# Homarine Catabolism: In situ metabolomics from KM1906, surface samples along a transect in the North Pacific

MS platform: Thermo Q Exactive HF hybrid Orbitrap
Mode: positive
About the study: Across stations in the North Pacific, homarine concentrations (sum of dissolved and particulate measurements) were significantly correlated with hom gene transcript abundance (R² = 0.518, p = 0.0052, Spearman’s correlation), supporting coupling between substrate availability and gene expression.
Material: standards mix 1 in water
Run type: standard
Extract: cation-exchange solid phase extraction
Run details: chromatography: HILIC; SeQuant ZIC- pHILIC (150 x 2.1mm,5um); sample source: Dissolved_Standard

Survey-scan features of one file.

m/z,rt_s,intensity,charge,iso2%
214.090,4,4.1e8,1,-
231.116,4,3.4e7,1,4
141.001,4,1.5e7,-,-
228.069,4,1.3e7,1,-
230.085,4,7.4e6,-,-
60.045,4,5.7e6,-,-
210.059,4,3.8e6,-,-
61.040,4,2.1e6,-,-
236.072,4,1.6e6,-,-
74.061,4,1.4e6,-,-
99.056,4,1.3e6,-,-
100.076,4,1.2e6,-,-
226.054,4,1.1e6,-,-
102.092,4,1.0e6,-,-
100.040,4,9.7e5,-,-
171.149,4,8.4e5,-,-
157.123,4,4.6e5,-,-
102.055,4,4.2e5,-,-
155.107,4,3.9e5,-,-
124.040,4,3.9e5,-,-
169.086,4,3.8e5,-,-
171.138,4,3.6e5,-,-
167.107,4,3.4e5,-,-
185.154,4,3.4e5,-,-
169.122,4,3.2e5,-,-
123.081,4,3.1e5,-,-
139.076,4,2.9e5,-,-
157.086,4,2.7e5,-,-
197.154,4,2.7e5,-,-
183.102,4,2.5e5,-,-
121.102,4,2.2e5,-,-
151.076,4,1.8e5,-,-
279.160,4,1.8e5,-,-
181.123,4,1.6e5,-,-
144.102,4,1.5e5,-,-
88.076,5,3.4e7,1,-
149.024,5,7.6e6,1,-
70.066,5,4.2e6,1,-
177.055,5,2.4e6,-,-
223.097,5,1.9e6,-,-
226.180,5,1.5e6,-,-
86.061,5,1.2e6,-,-
244.191,5,1.1e6,-,-
172.097,5,1.1e6,-,-
145.097,5,5.3e5,-,-
195.088,5,3.9e5,-,-
199.169,5,3.5e5,-,-
447.347,5,3.1e5,-,-
98.061,5,2.6e5,-,-
157.097,5,2.1e5,-,-
128.071,5,2.0e5,-,-
111.092,6,4.5e7,-,-
96.081,6,1.3e7,-,-
72.082,6,9.3e6,1,-
116.107,6,5.9e6,1,-
112.076,6,5.4e6,-,-
130.087,6,4.5e6,-,-
114.092,6,4.1e6,1,-
132.102,6,3.7e6,-,-
97.077,6,3.3e6,-,-
174.113,6,3.3e6,-,-
100.113,6,2.5e6,-,-
85.077,6,1.3e6,-,-
102.128,6,1.3e6,-,-
94.066,6,7.8e5,-,-
99.092,6,5.8e5,-,-
344.316,6,5.0e5,-,-
156.102,6,3.6e5,-,-
144.139,6,3.4e5,-,-
142.123,6,3.1e5,-,-
101.108,6,3.0e5,-,-
129.103,6,2.7e5,-,-
360.311,6,2.3e5,-,-
137.108,6,2.2e5,-,-
126.128,6,1.8e5,-,-
227.176,6,1.4e5,-,-
74.097,7,1.8e7,-,-
87.092,7,1.8e6,-,-
128.954,7,2.9e5,-,-
89.108,7,2.3e5,-,-
122.097,7,1.9e5,-,-
156.991,7,1.3e5,-,-
383.400,8,3.3e5,-,-
194.085,9,4.5e5,-,-
149.014,9,3.4e5,-,-
151.012,9,1.6e5,-,-
520.356,10,3.1e5,1,6
167.155,10,1.8e5,-,-
324.077,10,1.6e5,-,-
339.265,11,5.2e5,1,-
309.041,11,1.6e5,-,-
80.050,12,3.6e5,-,-
341.104,12,3.0e5,1,-
296.046,13,2.1e6,-,-
269.035,13,2.3e5,-,-
70.066,15,3.1e5,-,-
88.113,21,1.5e5,-,-
88.113,41,1.4e5,-,-
100.076,56,2.8e5,-,-
116.107,56,2.4e5,-,-
111.092,74,3.0e5,-,-
592.175,85,1.9e5,1,20
564.143,86,4.2e5,1,20
100.076,88,3.6e5,-,-
437.074,89,6.9e5,1,12
112.062,89,2.2e5,-,-
265.057,89,1.8e5,-,-
283.067,89,1.5e5,1,-
432.119,89,3.0e6,1,12
460.150,89,1.6e6,1,13
415.092,89,3.1e5,1,16
133.032,89,1.7e5,-,-
404.207,93,4.6e5,-,-
387.181,94,3.8e5,1,-
432.239,94,3.0e5,-,-
405.211,96,1.3e5,-,-
356.157,97,2.2e5,-,-
289.075,104,3.1e5,1,10
194.118,104,2.0e5,-,-
305.049,105,1.5e6,1,8
328.125,105,3.9e5,1,8
133.032,105,1.4e5,-,-
300.094,105,1.3e5,-,-
260.165,106,9.5e5,1,-
111.092,106,3.7e5,-,-
125.071,106,3.0e5,-,-
327.031,106,1.6e5,-,-
160.097,106,1.5e5,-,-
146.118,107,7.6e5,1,-
86.097,107,1.7e5,-,-
180.102,108,9.7e5,1,-
120.081,108,5.4e5,1,-
130.159,109,2.9e5,-,-
164.074,111,7.9e5,1,5
132.102,113,1.8e5,-,-
172.133,115,5.2e5,1,-
196.097,119,5.3e5,1,-
128.071,119,1.5e5,-,-
151.043,120,8.4e6,1,4
87.045,120,3.8e6,1,-
119.017,120,8.8e5,1,5
196.101,120,2.4e5,-,-
136.076,121,1.7e5,-,-
239.149,122,1.3e5,-,-
144.102,123,2.4e5,-,-
100.076,125,3.7e5,-,-
80.050,125,2.5e5,-,-
102.092,127,4.6e5,1,-
195.123,128,3.6e5,1,-
130.087,130,1.9e6,1,-
70.066,130,2.7e5,-,-
181.026,133,1.6e5,-,-
202.180,134,5.5e5,1,-
330.192,134,1.4e5,-,-
118.033,135,9.1e6,1,5
90.038,135,5.3e6,1,4
239.139,135,1.6e6,1,-
284.197,135,8.4e5,1,-
159.059,135,2.7e5,-,-
134.081,135,2.2e5,-,-
73.011,135,2.0e5,-,-
247.167,136,3.8e6,1,-
318.166,136,1.6e6,1,2
204.087,136,1.5e6,-,-
233.059,136,8.1e5,1,-
299.062,136,5.7e5,-,-
186.076,136,5.0e5,-,-
249.145,136,3.7e5,-,-
151.097,136,3.3e5,-,-
168.123,136,1.7e5,-,-
344.120,136,1.5e5,-,-
124.087,137,2.3e6,1,-
223.046,137,2.0e6,1,9
268.104,137,9.6e5,-,-
177.041,137,7.1e5,-,-
205.036,137,5.3e5,-,-
100.076,137,5.2e5,1,-
165.114,137,1.8e5,-,-
104.071,138,2.1e6,1,-
190.108,138,4.9e5,1,-
136.062,140,4.9e5,1,-
125.071,140,4.7e5,-,-
298.097,141,8.4e6,1,4
190.071,141,5.2e5,1,-
225.208,141,1.7e5,1,-
158.045,141,1.5e5,-,-
62.061,143,3.6e5,-,-
76.040,146,3.7e5,-,-
146.081,147,9.1e5,1,-
112.062,148,2.7e5,-,-
114.092,150,4.9e5,-,-
144.982,150,5.3e6,1,45
233.915,150,1.3e6,1,83
353.937,150,3.7e5,-,-
237.912,150,2.3e5,-,-
149.014,150,2.0e5,-,-
355.935,150,1.7e5,-,-
103.956,152,1.5e5,-,-
62.061,155,3.2e5,-,-
127.051,161,1.2e6,-,-
